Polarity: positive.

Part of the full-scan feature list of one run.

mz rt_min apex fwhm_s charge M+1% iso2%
678.671 17.45 6.9e1 9 - - -
934.516 17.45 5.6e1 4 - - -
700.658 17.45 5.1e1 4 - - -
657.591 17.45 4.0e1 7 - - -
523.499 17.45 3.8e1 5 - - -
597.612 17.45 3.7e1 7 - - -
697.622 17.45 2.3e1 5 - - -
671.626 17.45 2.9e1 3 - - -
705.372 17.46 6.5e1 5 - - -
542.559 17.46 3.8e1 3 - - -
712.666 17.46 3.8e1 3 - - -
526.520 17.47 7.1e1 11 - - -
759.387 17.47 6.5e1 5 - - -
1569.037 17.47 5.6e1 2 - - -
1579.959 17.47 4.0e1 2 - - -
772.748 17.47 2.9e1 8 - - -
595.466 17.47 2.6e1 4 - - -
575.401 17.47 2.1e1 8 - - -
493.450 17.47 1.8e1 5 - - -
1567.076 17.48 7.4e1 2 - - -
755.416 17.48 6.8e1 5 - - -
1465.913 17.48 5.9e1 3 1 69 -
625.308 17.48 4.9e1 3 - - -
1707.981 17.48 4.6e1 3 - - -
1595.995 17.48 2.9e1 3 - - -
665.347 17.49 7.3e1 4 - - -
621.607 17.49 5.8e1 3 - - -
816.503 17.49 4.3e1 4 - - -
789.454 17.49 3.7e1 5 - - -
146.976 17.49 3.3e1 5 - - -
584.502 17.49 2.6e1 5 - - -
803.781 17.49 2.6e1 5 - - -
707.727 17.49 2.3e1 5 - - -
637.632 17.50 6.6e1 11 - - -
745.404 17.50 5.6e1 4 - - -
907.491 17.50 2.5e1 6 - - -
1002.463 17.50 7.4e1 3 - - -
623.613 17.50 5.8e1 8 - - -
1069.471 17.50 5.6e1 6 1 58 -
675.636 17.50 5.3e1 5 - - -
1137.434 17.50 4.3e1 4 - - -
498.499 17.50 4.3e1 4 - - -
640.549 17.50 3.9e1 5 - - -
703.680 17.50 3.8e1 4 - - -
674.653 17.51 7.1e1 8 - - -
607.589 17.51 6.9e1 13 - - -
600.536 17.51 5.7e1 3 - - -
617.569 17.51 5.7e1 3 - - -
611.621 17.51 5.4e1 4 - - -
657.607 17.51 3.9e1 4 - - -
547.488 17.51 3.5e1 3 - - -
701.644 17.51 3.0e1 5 - - -
628.570 17.52 6.2e1 17 - - -
520.479 17.52 5.5e1 5 1 52 -
577.536 17.52 5.5e1 12 - - -
656.594 17.52 5.4e1 5 - - -
763.511 17.52 3.4e1 4 - - -
853.444 17.52 3.0e1 4 - - -
709.707 17.52 2.0e1 5 - - -
595.591 17.53 7.1e1 14 - - -
619.585 17.53 6.3e1 3 - - -
688.666 17.53 5.8e1 7 - - -
510.491 17.53 5.7e1 14 - - -
702.671 17.53 5.6e1 8 - - -
577.547 17.53 5.6e1 10 - - -
700.667 17.53 5.6e1 4 - - -
633.608 17.53 5.3e1 9 - - -
157.081 17.53 4.9e1 30 - - -
720.722 17.53 3.7e1 3 - - -
549.516 17.53 3.6e1 2 - - -
732.721 17.53 3.4e1 6 - - -
707.693 17.53 3.2e1 5 - - -
338.335 17.53 3.2e1 6 - - -
265.965 17.54 6.4e1 3 - - -
534.500 17.54 5.9e1 11 - - -
625.629 17.54 4.8e1 9 - - -
682.641 17.54 4.7e1 5 - - -
675.647 17.54 4.6e1 3 - - -
572.505 17.54 4.4e1 9 - - -
546.491 17.54 4.3e1 5 - - -
698.648 17.54 3.9e1 12 - - -
693.691 17.54 3.8e1 5 - - -
599.508 17.54 3.3e1 3 - - -
667.679 17.54 3.2e1 6 - - -
742.688 17.54 2.1e1 5 - - -
894.469 17.54 1.6e1 5 - - -
651.643 17.55 5.6e1 6 - - -
642.590 17.55 5.5e1 9 - - -
551.528 17.55 5.3e1 5 - - -
575.524 17.55 5.2e1 2 - - -
532.475 17.55 4.6e1 24 - - -
413.266 17.55 4.2e1 5 - - -
728.695 17.55 3.8e1 3 - - -
726.681 17.55 3.2e1 5 - - -
533.471 17.55 3.1e1 4 - - -
742.702 17.55 3.0e1 5 - - -
509.487 17.55 2.8e1 8 - - -
492.452 17.55 2.7e1 5 - - -
478.437 17.55 2.6e1 11 - - -
486.491 17.55 2.4e1 5 - - -
511.504 17.55 2.3e1 5 - - -
468.449 17.55 2.2e1 5 - - -
664.652 17.56 7.4e1 7 - - -
572.516 17.56 4.4e1 5 - - -
612.531 17.56 3.4e1 5 - - -
561.508 17.56 3.3e1 6 - - -
544.475 17.56 2.6e1 4 - - -
716.694 17.56 4.6e1 6 - - -
506.464 17.56 3.9e1 4 - - -
720.695 17.56 3.7e1 7 - - -
406.329 17.56 3.6e1 10 - - -
711.650 17.56 1.5e1 4 - - -
670.613 17.57 5.3e1 10 - - -
498.486 17.57 4.9e1 5 - - -
563.530 17.57 4.9e1 3 - - -
712.658 17.57 3.5e1 5 - - -
494.468 17.57 3.3e1 6 - - -
480.447 17.57 3.0e1 17 - - -
663.473 17.57 2.6e1 4 - - -
713.639 17.57 2.0e1 6 - - -
589.534 17.58 5.0e1 8 - - -
559.473 17.58 3.1e1 4 - - -
500.515 17.58 1.9e1 3 - - -
548.517 17.59 7.0e1 5 - - -
421.319 17.59 5.0e1 8 - - -
699.636 17.59 2.4e1 3 - - -
672.622 17.60 6.7e1 3 - - -
591.548 17.60 5.1e1 4 - - -
100.110 17.60 4.9e1 3 - - -
677.656 17.60 4.2e1 6 - - -
708.707 17.60 2.9e1 4 - - -
802.787 17.61 5.1e1 13 - - -
583.582 17.61 4.6e1 13 - - -
617.561 17.61 4.2e1 5 - - -
669.622 17.61 2.6e1 2 - - -
853.448 17.61 2.5e1 5 - - -
935.541 17.61 2.1e1 3 - - -
744.701 17.61 2.1e1 5 - - -
570.480 17.61 2.0e1 4 - - -
991.782 17.61 1.9e1 5 - - -
1001.487 17.61 1.4e1 6 - - -
413.265 17.61 5.5e1 3 - - -
960.564 17.61 5.1e1 12 - - -
584.581 17.61 4.2e1 6 - - -
1210.705 17.61 2.3e1 3 - - -
955.731 17.61 2.3e1 4 - - -
1029.564 17.61 1.3e1 4 - - -
614.557 17.62 5.9e1 3 - - -
781.176 17.62 4.0e1 3 - - -
787.831 17.62 2.6e1 7 - - -
431.921 17.62 2.5e1 6 - - -
1110.771 17.63 5.8e1 4 - - -
627.559 17.63 3.7e1 8 - - -
1006.743 17.63 3.3e1 5 - - -
421.330 17.63 3.2e1 4 - - -
710.636 17.63 2.2e1 3 - - -
751.767 17.63 2.0e1 6 - - -
1518.728 17.63 1.6e1 7 - - -
1363.685 17.63 1.2e1 4 - - -
1178.767 17.64 5.1e1 5 - - -
673.884 17.64 4.7e1 5 - - -
573.498 17.64 3.7e1 9 - - -
1074.749 17.64 3.7e1 5 - - -
643.587 17.64 3.5e1 3 - - -
556.561 17.64 3.5e1 5 - - -
809.859 17.64 3.2e1 5 - - -
129.987 17.64 3.0e1 15 - - -
105.956 17.64 2.9e1 11 - - -
1278.669 17.64 2.8e1 7 - - -
909.781 17.64 2.3e1 2 - - -
808.830 17.64 1.7e1 6 - - -
1042.796 17.65 6.8e1 7 - - -
469.926 17.65 4.7e1 5 - - -
651.858 17.65 3.4e1 7 - - -
728.707 17.65 3.3e1 7 - - -
447.896 17.65 2.9e1 5 - - -
945.814 17.65 2.7e1 7 - - -
657.601 17.65 2.6e1 5 - - -
1278.695 17.65 2.1e1 5 - - -
756.728 17.65 1.8e1 4 - - -
974.808 17.66 7.5e1 5 - - -
563.524 17.66 5.4e1 4 - - -
741.851 17.66 4.5e1 7 - - -
469.912 17.66 4.5e1 7 - - -
870.778 17.66 4.2e1 11 - - -
718.707 17.66 3.9e1 7 - - -
675.626 17.66 3.5e1 5 - - -
1382.704 17.66 3.3e1 5 - - -
1149.774 17.66 2.3e1 4 - - -
530.838 17.66 2.2e1 6 - - -
583.870 17.66 2.1e1 8 - - -
510.500 17.67 6.4e1 8 - - -
539.529 17.67 4.6e1 12 - - -
670.605 17.67 4.6e1 2 - - -
647.625 17.67 4.2e1 4 - - -
520.477 17.67 3.8e1 4 - - -
537.906 17.67 3.5e1 6 - - -
447.906 17.67 3.2e1 8 - - -
854.450 17.67 1.1e1 4 - - -
548.509 17.67 6.1e1 3 - - -
